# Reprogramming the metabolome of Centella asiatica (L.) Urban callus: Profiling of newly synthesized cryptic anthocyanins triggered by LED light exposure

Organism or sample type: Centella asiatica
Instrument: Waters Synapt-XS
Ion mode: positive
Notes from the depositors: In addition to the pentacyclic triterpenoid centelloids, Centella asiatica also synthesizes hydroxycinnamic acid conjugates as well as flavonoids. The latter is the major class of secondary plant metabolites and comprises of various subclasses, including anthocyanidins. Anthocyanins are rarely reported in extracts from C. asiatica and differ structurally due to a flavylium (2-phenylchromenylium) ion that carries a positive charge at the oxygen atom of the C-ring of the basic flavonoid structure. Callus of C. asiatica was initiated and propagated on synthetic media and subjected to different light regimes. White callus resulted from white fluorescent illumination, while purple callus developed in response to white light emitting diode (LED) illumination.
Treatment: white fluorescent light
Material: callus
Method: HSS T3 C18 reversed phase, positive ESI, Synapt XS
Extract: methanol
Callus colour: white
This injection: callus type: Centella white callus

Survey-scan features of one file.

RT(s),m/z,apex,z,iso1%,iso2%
378,571.205,3.1e2,1,33,-
379,357.244,3.2e2,-,-,-
379,194.135,3.2e2,-,-,-
379,701.264,2.8e2,-,-,-
379,340.158,3.8e2,-,-,-
379,400.212,3.1e2,-,-,-
379,229.160,2.3e2,-,-,-
379,209.571,2.7e2,-,-,-
380,323.155,2.2e2,-,-,-
381,270.215,6.3e2,-,-,-
381,250.086,2.1e2,-,-,-
381,677.315,2.5e2,-,-,-
381,344.172,2.3e2,-,-,-
381,224.149,2.7e2,-,-,-
381,699.294,2.3e2,1,47,-
382,171.164,2.2e2,-,-,-
382,209.574,2.7e2,-,-,-
382,259.141,2.8e2,-,-,-
382,731.240,2.1e2,-,-,-
382,715.253,2.4e2,-,-,-
382,378.118,2.2e2,-,-,-
382,286.162,2.1e2,-,-,-
382,194.132,2.2e2,-,-,-
383,220.138,3.2e2,-,-,-
383,358.135,3.1e2,-,-,-
383,189.056,2.4e2,-,-,-
383,227.159,5.7e2,-,-,-
383,400.217,4.8e2,-,-,-
383,730.226,3.8e2,-,-,-
383,199.114,6.8e2,-,-,-
383,230.087,4.1e2,-,-,-
383,701.264,3.4e2,-,-,-
383,545.296,3.2e2,-,-,-
383,715.264,2.2e2,1,59,-
384,384.222,2.4e2,1,35,-
384,233.170,6.7e2,-,-,-
384,290.111,2.8e2,-,-,-
384,408.174,2.7e2,-,-,-
384,694.329,2.2e2,1,42,-
384,408.159,3.6e2,-,-,-
384,541.302,2.4e2,-,-,-
385,336.158,3.7e2,-,-,-
385,224.144,2.3e2,-,-,-
385,611.214,3.6e2,1,28,-
385,311.156,3.2e2,-,-,-
385,187.141,2.4e2,-,-,-
385,359.125,4.0e2,-,-,-
385,359.128,3.6e2,-,-,-
386,354.172,5.2e2,-,-,-
386,259.129,2.3e2,-,-,-
386,176.089,6.0e2,-,-,-
386,336.154,2.9e2,-,-,-
386,200.006,2.9e2,-,-,-
386,171.163,2.3e2,-,-,-
386,354.168,4.6e2,-,-,-
386,311.149,4.5e2,-,-,-
386,224.145,2.6e2,-,-,-
387,335.157,2.3e2,-,-,-
387,191.009,2.4e2,-,-,-
387,470.165,2.4e2,-,-,-
387,158.016,2.4e2,-,-,-
387,423.215,2.4e2,-,-,-
388,304.203,4.7e2,-,-,-
388,400.214,3.4e2,-,-,-
388,470.176,2.7e2,-,-,-
388,200.009,2.1e2,-,-,-
388,180.166,5.5e2,-,-,-
388,163.138,2.9e2,-,-,-
388,330.208,3.5e2,-,-,-
388,261.111,2.7e2,-,-,-
388,158.977,2.4e2,-,-,-
388,446.167,2.4e2,-,-,-
389,375.214,2.4e2,-,-,-
389,290.111,3.8e2,-,-,-
389,667.362,5.4e2,1,33,14
389,336.158,5.8e2,-,-,-
389,453.245,3.8e2,-,-,-
389,200.005,2.6e2,-,-,-
390,358.195,3.3e2,-,-,-
390,340.158,4.2e2,-,-,-
390,290.116,3.5e2,-,-,-
390,230.091,3.2e2,-,-,-
390,234.153,3.8e2,-,-,-
390,281.129,2.5e2,-,-,-
390,171.164,2.4e2,-,-,-
390,553.302,3.2e2,-,-,-
390,553.324,2.5e2,-,-,-
390,393.187,4.1e2,-,-,-
391,677.312,5.8e2,-,-,-
391,285.124,5.7e2,-,-,-
391,409.165,6.4e2,-,-,-
392,553.310,3.1e2,-,-,-
392,585.304,2.4e2,-,-,-
392,721.236,2.1e2,-,-,-
392,318.186,2.1e2,-,-,-
393,224.146,3.0e2,-,-,-
393,259.141,3.0e2,-,-,-
393,281.131,4.2e2,-,-,-
393,701.268,3.3e2,-,-,-
393,250.084,2.4e2,-,-,-
393,730.240,3.0e2,-,-,-
393,316.158,2.7e2,-,-,-
394,400.213,7.6e2,-,-,-
394,230.087,3.2e2,-,-,-
394,378.125,2.4e2,-,-,-
394,213.058,4.8e2,-,-,-
394,280.120,3.0e2,-,-,-
394,344.210,2.4e2,-,-,-
394,367.088,5.9e2,-,-,-
394,209.572,3.1e2,-,-,-
395,721.241,2.9e2,-,-,-
395,211.126,4.5e2,-,-,-
395,385.250,2.4e2,-,-,-
395,358.190,5.0e2,-,-,-
395,715.258,3.5e2,-,-,-
395,721.220,3.1e2,-,-,-
395,715.239,2.1e2,-,-,-
396,730.217,4.0e2,-,-,-
396,248.128,2.1e2,-,-,-
396,189.057,2.7e2,-,-,-
396,699.286,2.1e2,-,-,-
396,731.244,2.7e2,1,39,-
396,731.233,3.6e2,1,29,57
396,701.262,3.9e2,-,-,-
396,230.088,3.9e2,-,-,-
397,259.139,4.9e2,-,-,-
397,305.136,4.4e2,-,-,-
397,721.229,3.8e2,-,-,-
397,701.274,3.8e2,-,-,-
397,384.220,2.8e2,-,-,-
397,330.199,2.6e2,-,-,-
397,429.182,2.6e2,-,-,-
397,731.221,2.5e2,-,-,-
397,429.173,2.3e2,-,-,-
397,305.140,4.4e2,-,-,-
397,323.156,3.0e2,-,-,-
397,715.278,2.4e2,-,-,-
397,484.276,2.8e2,-,-,-
397,233.075,2.2e2,-,-,-
398,259.136,3.6e2,-,-,-
398,721.213,2.8e2,-,-,-
398,262.146,4.0e2,-,-,-
398,325.120,2.4e2,-,-,-
399,277.143,2.7e2,-,-,-
399,582.228,2.7e2,1,42,-
399,194.134,2.3e2,-,-,-
399,423.213,4.3e2,1,30,-
399,389.224,2.6e2,-,-,-
399,171.162,2.3e2,-,-,-
400,474.215,6.0e2,1,28,-
400,249.084,3.2e2,-,-,-
400,211.123,3.6e2,-,-,-
401,227.159,6.2e2,-,-,-
401,229.171,5.7e2,-,-,-
401,330.193,4.5e2,-,-,-
401,259.131,2.8e2,-,-,-
401,582.238,2.4e2,-,-,-
401,429.184,2.9e2,-,-,-
401,503.189,2.5e2,-,-,-
402,502.194,8.0e2,-,-,-
402,385.253,7.6e2,-,-,-
402,231.189,5.8e2,-,-,-
402,572.191,3.0e2,-,-,-
402,447.199,3.0e2,-,-,-
402,224.148,2.9e2,-,-,-
402,393.255,2.3e2,-,-,-
402,396.130,4.9e2,-,-,-
402,231.192,6.2e2,-,-,-
403,525.252,5.6e2,1,30,-
403,364.174,3.7e2,-,-,-
403,274.197,2.4e2,-,-,-
403,171.165,2.1e2,-,-,-
404,171.128,2.2e2,-,-,-
404,325.179,3.1e2,-,-,-
404,158.974,2.5e2,-,-,-
404,158.015,2.2e2,-,-,-
405,224.147,3.6e2,-,-,-
405,191.009,2.2e2,-,-,-
406,362.147,3.7e2,-,-,-
406,564.242,3.1e2,1,37,-
406,394.166,2.3e2,-,-,-
407,433.156,4.0e2,-,-,-
407,194.136,2.2e2,-,-,-
407,626.228,4.1e2,-,-,-
408,362.143,4.2e2,-,-,-
408,215.158,3.1e2,-,-,-
408,372.125,7.0e2,1,26,-
409,234.118,2.2e2,-,-,-
409,393.211,2.2e2,-,-,-
409,285.121,2.6e2,-,-,-
409,249.082,4.6e2,-,-,-
409,227.108,2.6e2,-,-,-
409,362.146,6.7e2,-,-,-
409,339.158,4.5e2,-,-,-
409,277.141,3.7e2,-,-,-
410,488.211,5.0e2,1,42,-
410,218.157,2.9e2,-,-,-
410,529.200,2.5e2,-,-,-
410,409.903,2.2e2,-,-,-
410,234.155,2.1e2,-,-,-
